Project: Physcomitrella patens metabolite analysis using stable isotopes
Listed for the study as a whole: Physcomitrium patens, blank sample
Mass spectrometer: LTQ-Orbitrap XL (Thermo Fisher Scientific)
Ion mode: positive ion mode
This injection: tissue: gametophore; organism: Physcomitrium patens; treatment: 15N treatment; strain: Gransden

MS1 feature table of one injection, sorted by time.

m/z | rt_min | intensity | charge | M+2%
198.232 | 15.47 | 1.6e5 | - | -
652.328 | 15.47 | 1.6e5 | - | -
578.475 | 15.47 | 1.5e5 | - | -
172.146 | 15.50 | 8.7e5 | 2 | -
280.238 | 15.50 | 6.3e5 | - | -
685.592 | 15.50 | 4.9e5 | - | -
681.605 | 15.50 | 4.7e5 | - | -
269.214 | 15.50 | 4.4e5 | - | -
731.598 | 15.50 | 4.3e5 | - | -
254.201 | 15.50 | 3.9e5 | - | -
283.220 | 15.50 | 3.8e5 | - | -
198.236 | 15.50 | 3.5e5 | - | -
255.235 | 15.50 | 3.4e5 | - | -
188.622 | 15.50 | 3.4e5 | - | -
188.615 | 15.50 | 3.0e5 | - | -
188.643 | 15.50 | 2.8e5 | - | -
155.120 | 15.50 | 2.5e5 | - | -
578.285 | 15.50 | 2.5e5 | - | -
721.569 | 15.50 | 2.4e5 | 1 | -
188.607 | 15.50 | 2.4e5 | - | -
188.646 | 15.50 | 2.2e5 | - | -
281.235 | 15.50 | 2.2e5 | - | -
578.404 | 15.50 | 2.0e5 | - | -
578.424 | 15.50 | 1.8e5 | - | -
578.366 | 15.50 | 1.8e5 | - | -
252.243 | 15.50 | 1.8e5 | - | -
142.118 | 15.50 | 1.7e5 | - | -
171.149 | 15.50 | 1.7e5 | - | -
578.304 | 15.50 | 1.7e5 | - | -
578.215 | 15.50 | 1.5e5 | - | -
188.658 | 15.50 | 1.5e5 | - | -
188.595 | 15.50 | 1.4e5 | - | -
252.207 | 15.52 | 8.6e5 | - | -
210.160 | 15.52 | 6.3e5 | - | -
235.144 | 15.52 | 5.7e5 | - | -
282.232 | 15.52 | 2.8e5 | - | -
212.154 | 15.52 | 2.4e5 | - | -
394.217 | 15.52 | 2.0e5 | - | -
717.581 | 15.52 | 2.0e5 | - | -
578.629 | 15.52 | 1.9e5 | - | -
211.157 | 15.52 | 1.8e5 | - | -
170.174 | 15.52 | 1.8e5 | - | -
266.223 | 15.52 | 1.7e5 | - | -
457.193 | 15.52 | 1.5e5 | - | -
170.172 | 15.52 | 1.4e5 | - | -
578.462 | 15.52 | 1.4e5 | - | -
235.180 | 15.55 | 8.9e5 | - | -
343.292 | 15.55 | 5.3e5 | - | -
170.164 | 15.55 | 4.7e5 | - | -
171.651 | 15.55 | 3.3e5 | - | -
170.167 | 15.55 | 3.3e5 | - | -
188.630 | 15.55 | 2.9e5 | - | -
170.150 | 15.55 | 2.9e5 | - | -
170.153 | 15.55 | 2.7e5 | - | -
170.169 | 15.55 | 2.7e5 | - | -
343.273 | 15.55 | 2.6e5 | - | -
343.329 | 15.55 | 2.1e5 | - | -
171.665 | 15.55 | 2.0e5 | - | -
170.144 | 15.55 | 1.8e5 | - | -
578.533 | 15.55 | 1.8e5 | - | -
961.355 | 15.55 | 1.8e5 | - | -
172.645 | 15.55 | 1.8e5 | - | -
318.212 | 15.55 | 1.6e5 | - | -
188.599 | 15.55 | 1.6e5 | - | -
472.684 | 15.55 | 1.6e5 | - | -
171.645 | 15.55 | 1.4e5 | - | -
318.721 | 15.57 | 9.9e5 | - | -
170.155 | 15.57 | 7.4e5 | - | -
133.086 | 15.57 | 7.3e5 | - | -
318.222 | 15.57 | 5.5e5 | - | -
370.217 | 15.57 | 3.9e5 | 2 | -
466.285 | 15.57 | 3.8e5 | - | -
313.162 | 15.57 | 3.3e5 | - | -
578.521 | 15.57 | 3.0e5 | - | -
397.134 | 15.57 | 3.0e5 | - | -
461.215 | 15.57 | 2.1e5 | - | -
221.092 | 15.57 | 2.1e5 | - | -
414.161 | 15.57 | 1.9e5 | - | -
361.113 | 15.57 | 1.7e5 | - | -
368.223 | 15.57 | 1.4e5 | - | -
170.139 | 15.57 | 1.4e5 | - | -
115.075 | 15.60 | 9.0e5 | - | -
606.297 | 15.60 | 7.0e5 | - | -
637.431 | 15.60 | 4.7e5 | 1 | -
379.123 | 15.60 | 3.1e5 | - | -
172.137 | 15.60 | 2.5e5 | - | -
713.209 | 15.60 | 2.4e5 | - | -
633.444 | 15.60 | 2.4e5 | - | -
575.317 | 15.60 | 2.3e5 | - | -
607.293 | 15.60 | 1.9e5 | - | -
295.139 | 15.60 | 1.7e5 | - | -
197.146 | 15.62 | 8.3e5 | 2 | -
221.128 | 15.62 | 3.0e5 | - | -
611.217 | 15.62 | 1.4e5 | - | -
223.086 | 15.65 | 5.5e5 | 1 | -
343.710 | 15.65 | 5.5e5 | - | -
342.215 | 15.65 | 4.4e5 | 2 | -
163.133 | 15.65 | 3.3e5 | - | -
343.212 | 15.65 | 2.7e5 | - | -
395.206 | 15.65 | 2.3e5 | 2 | -
390.288 | 15.67 | 7.4e5 | - | -
235.136 | 15.67 | 4.6e5 | - | -
291.162 | 15.67 | 2.2e5 | - | -
249.136 | 15.67 | 1.8e5 | - | -
221.115 | 15.70 | 9.7e5 | 1 | -
337.201 | 15.70 | 3.8e5 | 2 | -
243.082 | 15.70 | 3.2e5 | - | -
197.138 | 15.70 | 1.9e5 | - | -
335.207 | 15.70 | 1.7e5 | - | -
419.207 | 15.70 | 1.6e5 | - | -
182.138 | 15.72 | 4.8e5 | 2 | -
181.639 | 15.72 | 3.2e5 | - | -
613.215 | 15.72 | 3.2e5 | 1 | -
181.141 | 15.72 | 2.8e5 | - | -
180.144 | 15.72 | 2.5e5 | - | -
298.150 | 15.72 | 2.3e5 | - | -
281.123 | 15.72 | 2.0e5 | - | -
445.134 | 15.72 | 1.7e5 | - | -
363.269 | 15.72 | 1.6e5 | - | -
309.097 | 15.72 | 1.5e5 | - | -
119.070 | 15.72 | 1.4e5 | - | -
361.077 | 15.75 | 5.5e5 | - | -
387.178 | 15.75 | 2.5e5 | - | -
172.657 | 15.77 | 4.4e5 | - | -
391.109 | 15.77 | 2.5e5 | - | -
263.152 | 15.77 | 1.7e5 | - | -
171.652 | 15.77 | 1.7e5 | - | -
172.651 | 15.77 | 1.6e5 | - | -
198.238 | 15.77 | 1.6e5 | - | -
241.183 | 15.80 | 1.0e6 | 1 | -
172.158 | 15.80 | 5.8e5 | - | -
238.191 | 15.80 | 3.4e5 | - | -
316.085 | 15.80 | 3.1e5 | - | -
467.137 | 15.80 | 2.8e5 | 1 | -
240.185 | 15.80 | 1.5e5 | - | -
550.290 | 15.80 | 1.4e5 | 2 | -
317.082 | 15.82 | 8.9e5 | 1 | 4
377.647 | 15.82 | 1.8e5 | - | -
443.158 | 15.85 | 2.9e5 | 1 | -
575.317 | 15.85 | 2.9e5 | 1 | -
394.217 | 15.85 | 2.4e5 | 2 | -
171.658 | 15.87 | 7.9e5 | - | -
217.147 | 15.87 | 2.5e5 | - | -
277.105 | 15.87 | 1.7e5 | 1 | -
462.161 | 15.90 | 8.0e5 | 1 | 7
147.044 | 15.90 | 5.4e5 | 1 | -
283.081 | 15.90 | 2.3e5 | - | -
180.138 | 15.93 | 4.2e5 | - | -
379.143 | 15.93 | 2.2e5 | 2 | -
298.150 | 15.95 | 1.8e5 | - | -
459.135 | 15.97 | 2.7e5 | 1 | -
263.126 | 16.00 | 5.5e5 | 1 | -
734.394 | 16.02 | 4.8e5 | 1 | -
165.146 | 16.02 | 3.4e5 | 2 | -
783.195 | 16.02 | 3.3e5 | 1 | -
163.152 | 16.02 | 2.7e5 | - | -
144.048 | 16.02 | 2.2e5 | - | -
522.182 | 16.02 | 1.7e5 | - | -
325.296 | 16.02 | 1.5e5 | - | -
329.284 | 16.02 | 1.4e5 | - | -
269.128 | 16.05 | 6.2e5 | 1 | -
836.228 | 16.05 | 3.8e5 | 1 | -
392.072 | 16.05 | 3.2e5 | - | -
316.116 | 16.05 | 3.1e5 | 1 | 58
325.186 | 16.05 | 3.1e5 | 1 | -
392.131 | 16.05 | 3.0e5 | - | -
191.117 | 16.05 | 2.6e5 | - | -
392.116 | 16.05 | 2.2e5 | 1 | -
392.151 | 16.05 | 2.2e5 | - | -
392.084 | 16.05 | 2.1e5 | - | -
339.129 | 16.05 | 2.1e5 | 1 | -
505.155 | 16.05 | 2.1e5 | - | -
392.051 | 16.05 | 1.7e5 | - | -
353.144 | 16.05 | 1.6e5 | - | -
708.206 | 16.05 | 1.4e5 | - | -
607.136 | 16.07 | 6.8e5 | 1 | 5
205.133 | 16.07 | 4.3e5 | - | -
754.362 | 16.07 | 3.1e5 | 1 | -
348.111 | 16.07 | 2.2e5 | - | -
517.181 | 16.10 | 3.4e5 | 1 | -
175.130 | 16.12 | 8.9e5 | 2 | -
173.136 | 16.12 | 4.6e5 | 2 | -
349.253 | 16.12 | 4.1e5 | 1 | -
275.773 | 16.12 | 3.6e5 | 3 | -
413.156 | 16.12 | 3.1e5 | 2 | -
345.265 | 16.12 | 2.9e5 | 1 | 21
174.632 | 16.12 | 2.7e5 | 2 | -
404.201 | 16.12 | 2.4e5 | 2 | -
348.256 | 16.12 | 1.4e5 | - | -
217.147 | 16.17 | 6.0e5 | 2 | -
265.112 | 16.17 | 2.4e5 | 1 | -
337.194 | 16.17 | 2.2e5 | 2 | -
338.690 | 16.17 | 2.2e5 | - | -
216.649 | 16.17 | 1.7e5 | - | -
133.086 | 16.17 | 1.6e5 | - | -
338.191 | 16.17 | 1.5e5 | - | -
273.087 | 16.20 | 8.3e5 | 1 | -
315.107 | 16.20 | 6.6e5 | 1 | -
339.188 | 16.20 | 6.4e5 | 2 | -
333.131 | 16.20 | 5.0e5 | 1 | -
